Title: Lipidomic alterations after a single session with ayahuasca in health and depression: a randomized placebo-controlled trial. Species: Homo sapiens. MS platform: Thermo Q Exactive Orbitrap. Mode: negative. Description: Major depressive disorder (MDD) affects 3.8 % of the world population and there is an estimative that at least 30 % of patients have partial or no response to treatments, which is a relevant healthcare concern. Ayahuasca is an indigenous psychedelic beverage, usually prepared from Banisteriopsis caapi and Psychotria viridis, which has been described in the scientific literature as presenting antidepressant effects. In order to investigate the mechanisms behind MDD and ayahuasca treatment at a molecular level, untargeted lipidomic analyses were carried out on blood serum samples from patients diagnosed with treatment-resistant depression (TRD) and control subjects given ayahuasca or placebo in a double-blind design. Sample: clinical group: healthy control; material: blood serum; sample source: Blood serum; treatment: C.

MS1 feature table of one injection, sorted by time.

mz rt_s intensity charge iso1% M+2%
269.1395 44 7.9e4 - - -
257.8192 44 1.9e5 - - -
253.9783 44 1.0e5 - - -
301.1656 44 7.7e4 - - -
181.0003 45 4.2e5 - - -
192.9585 45 4.1e5 - - -
292.8181 45 3.0e5 - - -
161.0456 45 2.4e5 - - -
160.8420 45 1.9e5 - - -
115.0037 45 1.9e5 - - -
188.9862 45 1.8e5 - - -
251.9806 45 1.7e5 - - -
197.8080 45 1.7e5 - - -
146.8668 45 1.6e5 - - -
205.0718 45 1.5e5 - - -
212.8394 45 1.4e5 - - -
528.6468 45 1.3e5 - - -
194.9276 45 1.3e5 - - -
201.0405 45 1.2e5 - - -
245.0665 45 1.2e5 - - -
241.0717 45 1.1e5 - - -
697.2710 45 1.1e5 - - -
231.1238 45 1.0e5 - - -
173.9907 45 9.9e4 - - -
315.1811 45 9.8e4 - - -
225.1132 45 9.5e4 - - -
285.2071 45 9.3e4 - - -
490.9579 45 9.0e4 - - -
202.0721 45 8.6e4 - - -
327.2541 45 8.3e4 - - -
341.1607 45 8.1e4 - - -
136.8631 46 4.5e5 - - -
202.9971 46 4.2e5 - - -
165.0054 46 4.1e5 - - -
136.8916 46 4.0e5 - - -
425.0532 46 3.6e5 1 33 52
167.8367 46 3.4e5 - - -
212.8774 46 3.4e5 - - -
437.1450 46 3.3e5 - - -
243.0874 46 3.2e5 - - -
